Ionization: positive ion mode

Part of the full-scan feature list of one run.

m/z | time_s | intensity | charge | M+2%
165.991 | 952 | 1.7e1 | - | -
584.511 | 952 | 1.5e1 | - | -
575.505 | 952 | 1.2e1 | - | -
700.630 | 952 | 1.2e1 | - | -
632.616 | 952 | 3.7e1 | - | -
635.623 | 952 | 1.9e1 | - | -
715.196 | 952 | 1.8e1 | - | -
720.710 | 952 | 1.2e1 | - | -
102.088 | 952 | 1.2e1 | - | -
610.621 | 953 | 3.2e1 | - | -
630.591 | 953 | 2.3e1 | - | -
662.638 | 953 | 1.8e1 | - | -
589.562 | 953 | 1.6e1 | - | -
109.520 | 953 | 4.1e0 | - | -
524.523 | 953 | 3.3e1 | - | -
660.641 | 953 | 2.7e1 | - | -
659.635 | 953 | 1.5e1 | - | -
734.725 | 953 | 9.1e0 | - | -
588.549 | 954 | 3.4e1 | - | -
579.572 | 954 | 2.5e1 | - | -
551.529 | 954 | 2.2e1 | - | -
453.798 | 954 | 2.0e1 | - | -
406.337 | 954 | 2.0e1 | - | -
497.504 | 954 | 1.1e1 | - | -
527.558 | 954 | 1.1e1 | - | -
698.655 | 954 | 1.0e1 | - | -
730.710 | 954 | 7.1e0 | - | -
422.371 | 954 | 6.1e0 | - | -
678.688 | 954 | 2.1e1 | - | -
286.906 | 954 | 1.7e1 | - | -
547.495 | 954 | 1.4e1 | - | -
633.613 | 954 | 1.3e1 | - | -
456.450 | 954 | 7.1e0 | - | -
146.987 | 955 | 3.0e1 | - | -
647.632 | 955 | 1.6e1 | - | -
642.625 | 955 | 1.6e1 | - | -
530.479 | 955 | 1.0e1 | - | -
684.663 | 955 | 9.1e0 | - | -
340.355 | 955 | 5.1e0 | - | -
274.172 | 955 | 5.1e0 | - | -
117.958 | 955 | 4.1e0 | - | -
115.968 | 955 | 2.2e1 | - | -
142.995 | 955 | 2.1e1 | - | -
443.336 | 955 | 1.6e1 | - | -
608.614 | 956 | 3.6e1 | - | -
648.643 | 956 | 2.4e1 | - | -
586.535 | 956 | 2.2e1 | - | -
607.589 | 956 | 1.7e1 | - | -
702.677 | 956 | 1.3e1 | - | -
584.496 | 956 | 9.1e0 | - | -
102.508 | 956 | 6.2e0 | - | -
562.536 | 956 | 3.2e1 | - | -
522.513 | 956 | 2.2e1 | - | -
542.575 | 956 | 2.0e1 | - | -
101.508 | 956 | 1.8e1 | - | -
597.492 | 956 | 6.1e0 | - | -
145.961 | 957 | 2.7e1 | - | -
644.606 | 957 | 2.7e1 | - | -
525.516 | 957 | 2.1e1 | - | -
399.311 | 957 | 1.0e1 | - | -
215.134 | 957 | 8.8e0 | - | -
602.569 | 957 | 3.0e1 | - | -
553.540 | 957 | 2.8e1 | - | -
568.581 | 958 | 3.6e1 | - | -
622.633 | 958 | 3.4e1 | - | -
406.335 | 958 | 2.4e1 | - | -
927.245 | 958 | 1.7e1 | - | -
285.316 | 958 | 1.5e1 | - | -
100.070 | 958 | 7.1e0 | - | -
645.626 | 958 | 1.5e1 | - | -
185.991 | 958 | 9.1e0 | - | -
577.558 | 959 | 2.7e1 | - | -
110.023 | 959 | 1.6e1 | - | -
653.644 | 959 | 1.2e1 | - | -
585.512 | 959 | 1.1e1 | - | -
273.169 | 959 | 2.2e1 | - | -
715.212 | 959 | 1.9e1 | - | -
561.515 | 959 | 1.3e1 | - | -
550.540 | 960 | 3.7e1 | - | -
100.012 | 960 | 2.5e1 | - | -
591.558 | 960 | 2.1e1 | - | -
672.638 | 960 | 1.5e1 | - | -
105.957 | 960 | 9.1e0 | - | -
630.589 | 960 | 2.4e1 | - | -
102.087 | 960 | 1.7e1 | - | -
443.343 | 960 | 1.2e1 | - | -
519.476 | 960 | 1.1e1 | - | -
124.090 | 960 | 9.3e0 | - | -
559.500 | 960 | 8.1e0 | - | -
102.008 | 960 | 4.1e0 | - | -
622.628 | 961 | 2.7e1 | - | -
548.513 | 961 | 2.6e1 | - | -
145.957 | 961 | 2.4e1 | - | -
534.510 | 961 | 2.2e1 | - | -
520.489 | 961 | 1.8e1 | - | -
607.614 | 961 | 2.4e1 | - | -
621.620 | 961 | 2.0e1 | - | -
115.962 | 961 | 1.7e1 | - | -
165.995 | 961 | 1.7e1 | - | -
554.567 | 962 | 3.7e1 | - | -
652.665 | 962 | 2.5e1 | - | -
664.675 | 962 | 2.5e1 | - | -
736.688 | 962 | 6.1e0 | - | -
146.985 | 962 | 3.4e1 | - | -
618.595 | 962 | 3.4e1 | - | -
524.525 | 962 | 3.1e1 | - | -
636.653 | 962 | 2.7e1 | - | -
562.545 | 962 | 2.7e1 | - | -
648.653 | 962 | 2.5e1 | - | -
560.508 | 962 | 2.2e1 | - | -
542.567 | 962 | 1.4e1 | - | -
558.486 | 962 | 1.1e1 | - | -
137.962 | 962 | 7.1e0 | - | -
661.633 | 963 | 1.6e1 | - | -
559.524 | 963 | 1.2e1 | - | -
660.649 | 964 | 2.7e1 | - | -
662.644 | 964 | 2.6e1 | - | -
526.536 | 964 | 2.4e1 | - | -
185.991 | 964 | 9.6e0 | - | -
486.504 | 964 | 8.8e0 | - | -
406.337 | 964 | 2.6e1 | - | -
498.507 | 964 | 2.3e1 | - | -
574.532 | 964 | 2.2e1 | - | -
101.511 | 964 | 1.8e1 | - | -
570.583 | 964 | 1.6e1 | - | -
650.666 | 965 | 2.8e1 | - | -
610.638 | 965 | 2.6e1 | - | -
579.577 | 965 | 2.2e1 | - | -
716.696 | 965 | 1.3e1 | - | -
576.559 | 965 | 3.5e1 | - | -
136.026 | 965 | 1.7e1 | - | -
506.480 | 965 | 1.5e1 | - | -
487.348 | 965 | 1.2e1 | - | -
564.565 | 966 | 3.1e1 | - | -
689.669 | 966 | 1.2e1 | - | -
217.110 | 966 | 1.1e1 | - | -
149.025 | 966 | 9.1e0 | - | -
813.176 | 966 | 7.1e0 | - | -
522.504 | 966 | 2.9e1 | - | -
581.572 | 966 | 2.2e1 | - | -
560.519 | 966 | 2.1e1 | - | -
690.705 | 966 | 1.4e1 | - | -
691.695 | 966 | 1.2e1 | - | -
494.830 | 966 | 1.2e1 | - | -
507.472 | 966 | 9.1e0 | - | -
526.546 | 967 | 2.6e1 | - | -
678.671 | 967 | 1.7e1 | - | -
542.574 | 967 | 1.5e1 | - | -
101.507 | 967 | 1.3e1 | - | -
604.593 | 968 | 3.2e1 | - | -
562.531 | 968 | 3.1e1 | - | -
582.595 | 968 | 2.9e1 | - | -
603.554 | 968 | 2.7e1 | - | -
141.959 | 968 | 2.3e1 | - | -
245.887 | 968 | 2.0e1 | - | -
642.601 | 968 | 1.7e1 | - | -
101.969 | 968 | 8.1e0 | - | -
182.965 | 968 | 3.8e1 | - | -
552.548 | 968 | 3.7e1 | - | -
146.986 | 968 | 3.7e1 | - | -
622.638 | 968 | 3.6e1 | - | -
520.477 | 968 | 1.8e1 | - | -
572.514 | 968 | 1.5e1 | - | -
715.188 | 968 | 1.3e1 | - | -
671.650 | 968 | 8.1e0 | - | -
170.100 | 969 | 1.8e1 | - | -
561.520 | 969 | 1.3e1 | - | -
171.148 | 969 | 1.0e1 | - | -
576.551 | 969 | 3.2e1 | - | -
310.311 | 969 | 2.3e1 | - | -
569.581 | 969 | 2.2e1 | - | -
568.585 | 970 | 3.8e1 | - | -
319.298 | 970 | 1.9e1 | - | -
614.564 | 970 | 1.4e1 | - | -
590.568 | 970 | 3.8e1 | - | -
103.958 | 970 | 2.7e1 | - | -
112.520 | 970 | 2.3e1 | - | -
635.634 | 970 | 1.8e1 | - | -
712.685 | 970 | 1.7e1 | - | -
586.525 | 970 | 1.3e1 | - | -
716.718 | 970 | 1.3e1 | - | -
142.991 | 970 | 1.2e1 | - | -
719.702 | 970 | 8.1e0 | - | -
618.594 | 971 | 3.0e1 | - | -
284.915 | 971 | 2.1e1 | - | -
637.639 | 971 | 1.8e1 | - | -
105.957 | 971 | 1.5e1 | - | -
668.737 | 971 | 1.1e1 | - | -
644.628 | 971 | 2.3e1 | - | -
577.563 | 971 | 1.7e1 | - | -
138.978 | 971 | 1.3e1 | - | -
124.088 | 971 | 1.3e1 | - | -
616.585 | 972 | 2.4e1 | - | -
284.920 | 972 | 2.0e1 | - | -
564.550 | 972 | 3.7e1 | - | -
110.018 | 972 | 1.9e1 | - | -
542.563 | 972 | 1.5e1 | - | -
642.586 | 972 | 1.3e1 | - | -
647.611 | 972 | 1.1e1 | - | -
137.962 | 972 | 7.2e0 | - | -
